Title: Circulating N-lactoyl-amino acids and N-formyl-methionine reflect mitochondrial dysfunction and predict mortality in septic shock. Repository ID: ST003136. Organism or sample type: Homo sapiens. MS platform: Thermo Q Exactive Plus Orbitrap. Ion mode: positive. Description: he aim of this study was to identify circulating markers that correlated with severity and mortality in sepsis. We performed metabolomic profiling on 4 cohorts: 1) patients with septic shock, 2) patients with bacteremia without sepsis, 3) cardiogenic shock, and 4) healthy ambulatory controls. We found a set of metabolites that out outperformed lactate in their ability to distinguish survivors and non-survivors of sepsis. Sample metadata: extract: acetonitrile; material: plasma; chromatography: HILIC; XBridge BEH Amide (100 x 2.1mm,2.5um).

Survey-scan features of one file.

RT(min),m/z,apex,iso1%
1.58,772.552,1.2e5,-
1.58,87.622,1.2e5,-
1.58,203.081,9.1e4,-
1.60,716.523,7.4e5,40
1.60,360.362,5.2e5,-
1.60,196.085,4.2e5,-
1.60,256.300,3.3e5,-
1.60,720.552,2.8e5,-
1.60,718.536,2.3e5,-
1.60,197.128,2.2e5,-
1.60,140.011,1.5e5,-
1.60,342.337,1.2e5,-
1.60,125.096,7.8e4,-
1.62,785.649,1.0e6,52
1.62,214.090,9.0e5,-
1.62,757.621,8.8e5,-
1.62,673.528,8.7e5,-
1.62,809.649,8.7e5,-
1.62,904.590,7.6e5,-
1.62,774.563,6.9e5,74
1.62,214.053,6.8e5,-
1.62,783.635,4.8e5,70
1.62,332.106,4.2e5,-
1.62,715.574,4.0e5,-
1.62,425.345,3.7e5,-
1.62,78.285,3.4e5,-
1.62,78.061,3.3e5,-
1.62,717.588,3.2e5,-
1.62,300.076,2.5e5,-
1.62,81.064,2.4e5,-
1.62,755.606,2.3e5,-
1.62,199.108,2.2e5,-
1.62,75.059,1.8e5,-
1.62,261.097,1.7e5,-
1.62,781.619,1.7e5,-
1.62,591.318,1.4e5,-
1.64,500.304,7.7e5,43
1.64,372.311,6.4e5,-
1.64,816.621,5.2e5,48
1.64,517.330,4.3e5,-
1.64,316.112,3.5e5,-
1.64,482.293,2.7e5,-
1.64,464.283,2.4e5,-
1.64,550.386,1.9e5,-
1.64,408.311,1.6e5,-
1.64,396.311,1.6e5,-
1.64,85.028,1.1e5,-
1.64,157.084,8.2e4,-
1.66,80.049,8.4e5,-
1.66,480.345,4.7e5,-
1.66,392.279,2.8e5,-
1.66,365.232,2.7e5,-
1.66,158.118,2.1e5,-
1.68,570.355,3.8e5,-
1.68,391.284,3.4e5,-
1.68,357.086,2.8e5,-
1.68,199.001,2.5e5,-
1.68,192.105,1.7e5,-
1.68,104.106,1.6e5,-
1.68,844.654,1.4e5,-
1.68,179.128,6.8e4,-
1.68,868.653,5.8e4,-
1.70,508.376,1.0e6,-
1.70,786.479,7.2e5,-
1.70,991.672,5.6e5,-
1.70,302.215,3.2e5,-
1.70,366.264,3.0e5,-
1.70,818.637,2.8e5,44
1.70,124.083,2.2e5,-
1.70,508.340,1.9e5,-
1.70,840.622,1.5e5,-
1.70,780.456,1.5e5,-
1.70,280.264,7.3e4,-
1.70,878.698,6.3e4,-
1.72,494.324,1.0e6,24
1.72,554.393,6.7e5,34
1.72,534.295,2.6e5,-
1.72,442.353,8.0e4,-
1.74,480.309,7.3e5,23
1.74,482.360,6.4e5,26
1.74,330.264,5.1e5,11
1.74,500.277,1.2e5,-
1.74,845.657,8.0e4,-
1.74,286.127,6.2e4,-
1.74,213.160,4.6e4,-
1.76,478.293,8.5e5,28
1.76,340.248,3.7e5,23
1.76,872.770,2.5e5,60
1.76,270.054,2.0e5,-
1.76,184.060,2.0e5,-
1.76,221.092,7.8e4,-
1.76,369.351,6.6e4,-
1.76,81.053,4.8e4,-
1.76,876.682,4.4e4,-
1.78,454.293,7.1e5,25
1.78,137.071,4.6e5,-
1.78,468.308,3.6e5,23
1.78,201.044,3.2e5,-
1.78,132.102,1.9e5,-
1.78,898.784,1.4e5,49
1.78,100.072,7.5e4,-
1.78,922.784,6.4e4,-
1.80,185.044,6.3e5,10
1.80,203.091,5.4e5,-
1.80,139.003,4.8e5,-
1.80,157.105,3.7e5,-
1.80,195.113,2.4e5,-
1.80,145.076,1.3e5,-
1.80,175.034,1.0e5,-
1.80,848.769,9.8e4,-
1.80,896.769,7.6e4,-
1.80,102.055,7.5e4,-
1.80,187.144,7.1e4,-
1.80,257.070,6.5e4,-
1.80,73.076,5.9e4,-
1.80,807.634,4.1e4,-
1.80,129.018,3.9e4,-
1.82,157.050,8.0e5,7
1.82,144.102,7.8e5,8
1.82,266.123,6.4e5,11
1.82,203.055,5.4e5,11
1.82,500.304,4.5e5,-
1.82,307.140,3.2e5,-
1.82,111.008,2.5e5,-
1.82,175.060,2.0e5,-
1.82,723.541,1.1e5,-
1.82,115.039,1.0e5,-
1.82,128.107,9.9e4,-
1.82,180.102,7.4e4,-
1.82,174.112,5.5e4,-
1.82,108.044,4.3e4,-
1.84,294.155,5.2e5,14
1.84,874.785,4.8e5,-
1.84,102.091,4.7e5,-
1.84,285.124,3.0e5,-
1.84,287.053,2.3e5,-
1.84,277.130,1.5e5,-
1.84,589.302,1.2e5,-
1.84,227.060,1.1e5,-
1.84,901.805,9.2e4,-
1.84,141.102,8.4e4,-
1.84,522.287,7.8e4,-
1.84,412.305,7.7e4,-
1.84,726.561,6.5e4,-
1.84,196.145,6.3e4,-
1.84,161.071,5.8e4,-
1.84,394.295,5.8e4,-
1.84,392.279,5.4e4,-
1.84,225.999,5.3e4,-
1.84,124.076,5.0e4,-
1.84,165.091,3.9e4,-
1.86,218.092,5.6e5,-
1.86,72.081,3.0e5,-
1.86,86.060,2.4e5,-
1.86,246.068,2.3e5,-
1.86,182.069,1.5e5,-
1.86,169.097,1.4e5,-
1.86,115.050,1.2e5,-
1.86,192.160,1.2e5,-
1.86,330.246,9.8e4,-
1.86,183.113,8.3e4,-
1.86,371.298,8.2e4,-
1.86,92.037,6.7e4,-
1.86,333.075,6.2e4,-
1.86,119.086,5.9e4,-
1.86,846.753,5.4e4,-
1.86,605.237,5.3e4,-
1.86,849.773,5.2e4,-
1.86,97.065,4.3e4,-
1.86,312.155,4.3e4,-
1.88,126.012,4.8e5,-
1.88,185.103,2.8e5,-
1.88,178.090,2.1e5,-
1.88,199.144,1.6e5,-
1.88,303.123,1.4e5,-
1.88,207.068,1.2e5,-
1.88,166.032,8.6e4,-
1.88,147.055,6.1e4,-
1.88,107.967,6.1e4,-
1.88,585.267,5.7e4,-
1.88,155.107,5.3e4,-
1.88,188.092,4.5e4,-
1.88,70.029,4.0e4,-
1.88,416.112,3.6e4,-
1.90,190.090,9.1e5,10
1.90,154.086,3.0e5,-
1.90,875.789,2.6e5,-
1.90,198.033,6.8e4,-
1.90,916.815,6.0e4,-
1.90,392.288,5.0e4,-
1.90,215.110,4.8e4,-
1.90,313.154,4.7e4,-
1.90,258.156,3.6e4,-
1.92,312.065,9.2e5,12
1.92,172.097,3.4e5,-
1.92,267.052,2.6e5,-
1.92,876.799,2.4e5,60
1.92,235.080,2.0e5,-
1.92,900.801,1.8e5,-
1.92,132.068,1.8e5,-
